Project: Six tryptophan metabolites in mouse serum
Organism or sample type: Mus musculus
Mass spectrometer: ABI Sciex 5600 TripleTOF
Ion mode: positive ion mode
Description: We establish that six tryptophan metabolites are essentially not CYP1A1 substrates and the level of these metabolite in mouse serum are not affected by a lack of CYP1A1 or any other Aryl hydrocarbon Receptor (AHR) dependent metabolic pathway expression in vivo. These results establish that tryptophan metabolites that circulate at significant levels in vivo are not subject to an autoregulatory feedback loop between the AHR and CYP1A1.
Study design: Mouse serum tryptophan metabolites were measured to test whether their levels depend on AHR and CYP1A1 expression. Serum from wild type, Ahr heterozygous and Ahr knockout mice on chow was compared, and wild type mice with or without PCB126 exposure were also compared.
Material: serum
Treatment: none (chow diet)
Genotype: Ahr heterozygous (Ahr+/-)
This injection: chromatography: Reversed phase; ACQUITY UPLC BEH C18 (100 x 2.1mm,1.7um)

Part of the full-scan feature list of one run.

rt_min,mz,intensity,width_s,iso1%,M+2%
0.91,110.0083,4.3e3,8,-,-
0.91,147.1126,2.0e3,13,-,-
1.04,140.0677,7.0e3,16,-,-
1.08,203.0532,1.8e5,10,8,-
1.08,383.1179,4.3e4,8,-,-
1.08,318.9707,3.2e3,16,-,-
1.08,261.0132,3.0e3,8,-,-
1.08,378.9270,1.8e3,8,-,-
1.08,385.1221,1.5e3,10,-,-
1.12,144.1020,9.1e3,8,-,-
1.12,365.1058,2.4e3,8,-,-
1.12,116.0701,2.2e3,16,-,-
1.12,427.0959,2.2e3,10,-,-
1.12,97.0284,1.7e3,8,-,-
1.12,145.0489,1.3e3,8,-,-
1.12,85.0283,1.1e3,8,-,-
1.17,161.1364,3.5e3,10,-,-
1.21,169.0357,5.2e3,26,-,-
1.25,217.0686,7.0e3,21,-,-
1.30,79.0210,3.8e4,16,6,9
1.30,63.9976,7.3e3,13,-,-
1.30,158.1176,2.8e3,28,-,-
1.30,236.9979,1.7e3,8,-,-
1.43,72.0805,3.4e3,23,6,-
1.47,361.2332,1.3e3,21,23,-
1.51,204.1235,5.2e4,26,11,2
1.56,233.9824,2.7e3,18,-,-
1.56,205.9876,1.4e3,21,-,-
1.60,137.0454,4.1e3,21,10,-
1.60,308.0909,1.3e3,18,-,-
1.64,150.0580,7.6e3,18,9,6
1.64,335.9781,5.2e3,16,22,-
1.64,133.0316,3.8e3,16,9,6
1.64,291.9861,1.1e3,26,28,-
1.69,215.0164,7.4e3,16,9,4
1.69,437.9730,2.3e3,13,46,-
1.73,404.1755,1.9e4,10,-,-
1.73,153.0404,1.1e4,10,7,-
1.73,280.1394,6.4e3,13,13,-
1.77,262.1285,3.4e3,18,-,-
1.81,613.1593,1.1e5,10,61,-
1.81,182.0807,7.7e4,8,-,-
1.81,307.0838,5.4e4,10,30,-
1.81,165.0543,5.1e4,8,-,-
1.81,136.0754,3.9e4,8,-,-
1.81,333.0867,2.4e4,8,-,-
1.81,312.1117,8.3e3,10,-,-
1.81,130.0495,4.2e3,10,-,-
1.81,484.1162,3.4e3,10,22,-
1.81,556.1395,2.9e3,13,-,-
1.81,388.1098,2.3e3,8,-,-
1.81,278.5730,1.8e3,10,-,-
1.86,248.1495,1.3e4,8,-,-
1.86,229.1549,3.4e3,13,15,-
1.90,241.1550,1.1e3,10,-,-
1.94,137.0453,1.0e4,16,7,-
1.94,455.0900,2.9e3,13,-,-
2.16,132.1019,4.4e4,18,6,-
2.16,294.1551,7.7e3,13,17,6
2.16,154.0839,1.4e3,10,-,-
2.16,339.1547,1.3e3,28,-,-
2.29,218.1391,1.8e4,10,12,-
2.42,276.1448,3.4e3,21,14,3
2.94,173.0782,5.7e3,8,-,-
2.94,160.0753,1.5e3,10,-,-
2.98,367.1512,1.8e3,16,-,-
3.02,243.0840,1.2e3,13,-,-
3.11,166.0852,5.7e4,10,-,-
3.28,297.1446,1.8e3,16,-,-
3.28,205.0151,1.5e3,8,-,-
3.28,127.0723,1.2e3,8,-,-
3.37,334.1341,2.3e3,10,-,-
3.41,181.0475,1.7e3,8,-,-
3.41,225.0737,1.6e3,10,-,-
3.46,220.1180,1.4e4,10,-,-
3.46,242.0998,6.0e3,10,-,-
3.54,217.1044,6.8e3,8,-,-
3.54,213.0729,2.4e3,13,-,-
3.67,232.1541,3.1e4,8,-,-
3.67,233.1579,1.0e4,8,-,-
3.71,221.0916,1.1e3,8,-,-
3.80,205.0966,7.9e4,8,-,-
3.80,188.0698,7.7e4,8,-,-
3.80,189.0737,4.0e4,8,-,-
3.80,146.0595,7.9e3,8,-,-
3.80,227.0790,4.6e3,8,-,-
4.10,261.1316,4.4e3,13,-,-
4.10,239.0888,1.4e3,10,10,-
4.28,227.0891,3.9e4,8,10,-
4.28,169.0861,1.0e4,8,-,-
4.28,261.1449,9.7e3,8,-,-
4.28,151.0753,7.5e3,8,-,-
4.28,123.0800,5.9e3,8,9,-
4.28,187.0966,3.2e3,13,-,-
4.28,258.0187,1.7e3,8,-,-
4.36,195.0625,6.1e3,8,-,-
4.40,213.0729,4.9e3,16,-,-
4.40,173.0803,2.7e3,10,-,-
4.49,295.1286,7.2e3,8,-,-
4.58,305.1568,8.1e3,16,-,-
4.58,319.1365,1.2e3,8,-,-
4.79,246.1689,4.1e3,8,12,-
4.84,275.1458,5.9e3,10,12,-
4.88,289.1251,1.4e3,8,-,-
4.88,253.1042,1.4e3,8,-,-
4.92,211.0942,1.8e3,8,-,-
4.92,257.9807,1.2e3,18,13,-
5.14,245.1352,1.5e3,10,-,-
5.18,209.0784,2.0e3,8,-,-
5.27,227.0883,1.3e4,16,-,-
5.27,187.0957,7.1e3,8,-,-
5.31,319.1720,5.7e3,10,-,-
5.35,241.1043,1.8e3,10,-,-
5.40,333.1518,1.5e3,13,-,-
5.44,393.2088,4.3e3,8,-,-
5.57,209.0787,3.1e4,13,-,-
5.57,123.0803,4.1e3,13,9,-
5.57,169.0861,2.5e3,10,-,-
5.57,141.0911,2.5e3,13,-,-
5.57,151.0755,1.8e3,10,-,-
5.57,258.0187,1.7e3,13,-,-
5.57,95.0857,1.3e3,18,-,-
5.61,271.1161,3.4e3,8,-,-
5.66,289.1632,3.2e3,10,14,-
5.70,285.1317,1.6e4,10,16,-
5.70,227.1284,5.5e3,13,14,-
5.70,245.1389,3.2e3,10,-,-
5.70,316.0613,1.4e3,16,-,-
5.74,363.1995,3.3e3,10,-,-
5.79,547.9154,2.7e5,8,-,-
5.79,565.2198,1.1e4,10,-,-
5.83,227.0893,1.8e3,16,-,-
5.92,770.3435,3.2e4,10,-,-
5.92,771.8463,3.9e3,16,-,-
5.96,253.1048,1.7e3,10,-,-
6.04,197.0787,4.8e3,8,-,-
6.04,157.0858,2.2e3,8,-,-
6.09,333.1886,3.2e3,10,18,-
6.13,407.2253,3.5e3,10,-,-
6.13,255.1209,2.0e3,13,-,-
6.17,412.2097,1.9e3,8,-,-
6.30,241.1046,2.1e4,10,10,-
6.30,201.1124,1.3e4,8,10,-
6.35,188.0707,1.3e3,10,21,-
6.48,451.2515,3.9e3,13,-,-
6.48,377.2146,3.4e3,10,17,-
6.52,303.1775,1.1e3,16,-,-
6.65,241.1051,5.0e4,8,-,-
6.65,201.1120,6.0e3,21,-,-
6.65,219.1224,3.3e3,8,-,-
6.65,313.0607,3.3e3,10,-,-
6.65,263.0873,1.4e3,13,-,-
6.82,421.2419,2.6e3,10,19,-
6.91,347.2044,1.4e3,18,20,-
6.95,109.1008,3.1e3,8,-,-
6.95,167.1041,2.6e3,13,-,-
7.04,441.1156,2.0e3,8,-,-
7.12,465.2666,1.9e3,13,21,-
7.25,391.2313,1.4e3,18,29,-
7.30,211.0942,7.1e4,10,-,-
7.30,171.1016,6.5e4,10,-,-
7.30,233.0759,6.8e3,8,-,-
7.30,153.0909,5.9e3,16,-,-
7.30,283.0504,4.9e3,13,-,-
7.30,135.0802,3.6e3,16,-,-
7.30,321.1309,1.8e3,16,-,-
7.38,215.1277,2.8e4,16,13,-
7.38,509.2929,1.7e3,13,-,-
7.38,157.0856,1.4e3,23,-,-
7.43,313.1626,5.8e3,8,-,-
7.43,195.0991,3.8e3,21,-,-
7.43,311.1474,2.4e3,10,-,-
7.43,271.1533,1.7e3,10,-,-
7.51,255.1207,6.1e4,16,12,-
7.51,185.1148,6.7e3,10,-,-
7.51,233.1380,6.3e3,8,-,-
7.51,509.2338,4.1e3,8,-,-
7.51,327.0761,3.2e3,10,-,-
7.51,277.1023,2.4e3,16,-,-
7.51,519.1878,1.9e3,8,-,-
7.51,487.2496,1.9e3,8,-,-
7.51,269.1365,1.5e3,8,-,-
7.56,435.2572,1.6e3,13,-,-
7.56,927.5501,1.1e3,10,38,-
7.60,313.1622,6.8e3,8,17,-
7.60,273.1702,4.0e3,13,-,-
7.69,977.2429,1.4e4,8,78,-
7.69,976.9915,7.8e3,8,76,-
7.69,54.0085,7.7e3,401,-,-
7.69,982.9884,6.6e3,8,-,-
7.69,982.7377,6.2e3,8,72,-
7.69,983.4902,2.6e3,8,-,-
7.69,978.4985,1.7e3,8,-,-
7.69,792.9797,1.3e3,13,-,-
7.69,990.9723,1.3e3,8,-,-
7.73,195.0994,1.9e3,10,-,-
7.86,479.2834,1.3e3,13,-,-
8.12,267.1204,1.7e3,13,19,-
8.12,195.0988,1.2e3,10,-,-
8.16,237.1104,2.6e3,8,-,-
8.16,283.1528,1.2e3,10,-,-
8.20,614.8390,2.4e3,8,70,-
8.46,341.0920,2.4e3,21,-,-
8.51,185.1171,4.7e3,8,-,-
8.51,291.1182,4.7e3,10,-,-
8.51,225.1101,3.6e3,8,-,-
8.51,139.1114,2.3e3,10,-,-
8.55,269.1360,1.8e5,10,16,2
8.55,229.1435,1.5e5,10,18,2
8.55,537.2646,3.1e4,8,28,-
8.55,546.2125,2.7e4,8,-,-
8.55,247.1544,2.5e4,13,13,-
8.55,547.2173,1.6e4,8,-,-
8.55,531.2477,1.0e4,13,23,-
8.55,171.1014,8.1e3,10,11,-
8.55,515.2807,7.2e3,10,34,-
8.55,559.2470,4.3e3,8,-,-
8.55,125.0959,3.9e3,8,10,-
8.55,551.2169,2.7e3,13,-,-
8.55,292.2123,2.6e3,21,-,-
8.55,285.1065,2.2e3,21,-,-
8.55,568.1947,1.8e3,16,-,-
8.55,550.2236,1.8e3,16,-,-
8.55,211.1329,1.6e3,21,20,-
8.55,303.0741,1.3e3,21,-,-
8.55,331.2076,1.1e3,10,-,-
8.59,611.3615,1.7e3,13,25,-
8.68,300.0659,5.9e3,16,33,-
9.24,853.9688,1.9e3,10,-,-
9.24,854.0937,1.7e3,13,-,-
9.24,759.3062,1.7e3,10,-,-
9.24,853.8443,1.6e3,13,66,-
9.24,759.1948,1.6e3,10,-,-
9.24,975.8206,1.4e3,10,-,-
9.24,975.9638,1.3e3,10,-,-
9.33,480.2782,2.2e3,26,36,13
9.33,516.2991,1.6e3,13,33,22
9.33,538.2807,1.5e3,16,47,19
9.37,498.2887,1.6e3,13,29,-
9.50,283.1528,7.3e4,8,12,-
9.50,243.1601,1.9e4,8,26,-
9.54,261.1707,1.6e4,8,14,-
9.54,306.2285,3.1e3,13,-,-
9.54,314.0823,2.4e3,8,-,-
9.54,355.1079,1.9e3,8,-,-
9.54,305.1344,1.7e3,10,-,-
9.54,157.0860,1.6e3,8,-,-
9.58,158.9610,1.1e3,101,-,-
9.67,327.1790,7.0e3,16,-,-
9.67,287.1864,2.5e3,16,22,-
9.71,199.1333,1.3e4,8,-,-
9.71,239.1263,9.0e3,8,-,-
9.71,153.1279,3.4e3,8,-,-
9.71,312.0872,1.6e3,8,-,-
9.84,225.1103,5.1e3,10,-,-
9.84,185.1172,2.4e3,13,-,-
9.93,213.1101,6.8e3,10,10,-
10.02,211.1331,2.4e3,10,-,-
10.02,233.1149,2.2e3,8,-,-
10.06,972.2543,2.4e3,10,-,-
10.06,972.1447,2.1e3,10,-,-
10.06,972.4771,1.8e3,13,-,-
10.06,972.0302,1.6e3,10,142,-
10.06,972.5894,1.1e3,8,-,-
10.10,930.2675,8.7e3,10,-,-
10.10,930.3700,7.2e3,8,-,-
10.10,930.0683,5.7e3,8,109,-
10.10,845.7897,4.7e3,8,-,-
10.10,845.8822,4.3e3,8,-,-
10.10,845.6997,4.1e3,8,-,-
10.10,930.1690,3.8e3,10,83,-
10.10,929.9712,3.7e3,8,169,-
10.10,845.9719,3.6e3,8,-,-
10.10,846.0653,2.7e3,8,-,-
10.10,930.7710,1.9e3,8,-,-
10.10,929.8689,1.6e3,8,87,-
10.10,775.3899,1.2e3,8,-,-
10.10,383.2034,1.2e3,10,-,-
10.19,295.1518,1.4e3,16,13,-
10.23,266.1728,1.9e3,10,-,-
10.36,988.3706,3.2e3,10,-,-
10.36,988.7026,2.2e3,13,-,-
10.36,988.2574,2.2e3,13,136,-
10.36,988.1518,1.6e3,8,214,-
10.40,970.3638,2.6e4,10,-,-
10.40,970.4761,2.3e4,10,-,-
10.40,970.6973,1.7e4,10,-,-
10.40,970.8091,1.3e4,13,-,-
10.40,970.2532,8.8e3,10,226,-
10.40,971.0322,5.7e3,10,-,-
10.40,970.0316,4.4e3,13,-,-
10.40,970.1433,4.3e3,13,-,-
10.40,972.8080,3.9e3,13,-,-
10.40,873.5289,3.8e3,10,-,-
10.40,873.6319,3.7e3,10,-,-
10.40,873.4302,3.7e3,10,-,-
10.40,972.6966,2.7e3,8,120,-
10.40,873.3285,2.6e3,13,69,-
10.40,956.4707,2.2e3,8,-,-
10.40,973.1423,2.1e3,13,-,-
10.40,956.0290,2.1e3,13,-,-
10.40,969.9204,2.1e3,10,-,-
10.40,873.2291,1.7e3,8,153,-
10.40,972.5832,1.3e3,16,272,-
10.40,873.9317,1.2e3,18,-,-
10.40,875.7263,1.1e3,18,-,-
10.40,974.9173,1.1e3,10,104,-
10.45,383.1679,3.0e3,18,-,-
10.49,948.4673,4.8e3,8,-,-
10.53,968.4736,1.5e4,8,4,-
10.53,871.9298,3.5e3,13,-,-
10.53,969.1424,3.3e3,8,-,-
10.53,871.6276,3.0e3,8,-,-
10.53,971.3620,1.8e3,21,-,-
10.53,986.4797,1.5e3,16,-,-
10.53,986.7009,1.3e3,10,-,-
10.53,971.4736,1.2e3,10,-,-
10.58,968.3619,5.8e3,10,201,-
10.58,968.2506,5.1e3,13,221,-
10.58,968.1394,2.6e3,8,-,-
10.62,297.1677,1.7e5,10,10,-
10.62,257.1750,5.6e4,8,11,-
10.62,275.1858,4.2e4,8,-,-
10.62,320.2430,2.4e3,8,-,-
10.79,257.1749,1.3e4,10,-,-
10.84,441.2097,3.7e3,8,-,-
10.84,213.1486,3.1e3,8,-,-
10.84,398.1889,1.5e3,8,-,-
10.88,982.0335,4.5e3,10,-,-
10.88,982.3646,3.6e3,8,-,-
10.88,984.8058,1.1e3,10,-,-
10.92,462.2676,1.3e3,13,22,-
10.97,373.2744,3.2e4,8,34,-
10.97,355.2637,1.4e4,8,26,-
10.97,397.1841,6.4e3,23,-,-
10.97,431.2780,4.9e3,10,26,-
10.97,391.2850,3.9e3,8,29,7
10.97,498.2882,1.2e3,23,30,-
11.10,467.1527,3.8e3,10,-,-
11.10,251.1278,1.6e3,10,-,-
11.18,239.1256,8.2e3,13,-,-
11.35,389.2688,8.5e3,8,28,-
11.35,371.2583,6.0e3,8,-,-
11.35,429.2613,5.1e3,8,-,-
11.35,343.2634,4.8e3,8,-,-
11.40,391.2854,4.5e4,8,26,4
11.40,373.2744,3.1e4,8,23,-
11.40,431.2778,2.2e4,8,26,3
11.40,355.2636,8.8e3,10,26,-
11.40,549.2401,1.5e3,8,-,-
11.44,375.2022,2.1e3,13,-,-
11.48,397.1844,7.6e3,8,-,-
11.48,339.1779,1.8e3,10,-,-
11.48,257.1747,1.7e3,16,-,-
11.53,277.1415,2.5e3,10,-,-
11.53,237.1488,2.4e3,16,-,-
11.53,181.0861,1.2e3,13,-,-
11.57,250.1783,4.5e3,13,16,-
11.57,228.1962,3.2e3,13,-,-
11.66,311.1832,4.1e4,8,19,-
11.66,271.1904,1.4e4,8,-,-
11.66,289.2009,1.1e4,8,17,-
11.66,411.1995,8.7e3,10,25,-
11.66,389.2179,3.2e3,10,-,-
11.70,389.2671,1.1e3,18,-,-
11.74,277.1414,1.2e3,16,17,-
11.79,255.1598,1.2e3,10,-,-
11.87,311.1833,5.8e3,10,17,-
11.87,271.1911,2.9e3,10,-,-
11.87,457.3305,1.3e3,13,-,-
11.92,227.1645,2.8e3,16,-,-
11.92,267.1568,1.1e3,16,-,-
11.96,411.1996,7.1e4,10,-,-
11.96,389.2178,2.9e4,8,-,-
11.96,257.1751,4.7e3,8,-,-
11.96,371.2072,3.5e3,13,-,-
11.96,406.2435,2.1e3,10,-,-
12.00,389.2689,5.3e3,8,27,-
12.00,371.2587,1.7e3,10,-,-
12.00,429.2607,1.6e3,8,-,-
12.04,407.2797,3.8e3,10,-,-
12.04,534.3174,1.4e3,13,27,-
12.09,512.3341,1.7e3,18,-,-
12.17,309.1311,4.9e3,10,16,-
12.26,397.1835,2.9e3,10,15,-
12.26,253.1431,2.2e3,10,-,-
12.30,425.2150,9.6e4,8,18,3
12.30,373.2744,6.9e4,8,24,-
12.30,355.2637,4.1e4,8,-,-
12.30,403.2338,4.1e4,8,20,-
12.30,431.2770,1.4e4,8,23,-
12.30,391.2849,6.8e3,8,26,4
12.30,385.2225,6.7e3,8,21,-
12.30,426.3231,4.8e3,8,-,-
12.30,257.1750,1.8e3,8,-,-
12.30,835.6062,1.4e3,10,-,-
12.30,447.1973,1.4e3,8,-,-
12.43,325.1989,6.6e4,10,-,-
12.43,357.2789,3.5e4,16,-,-
12.43,285.2065,2.6e4,10,-,-
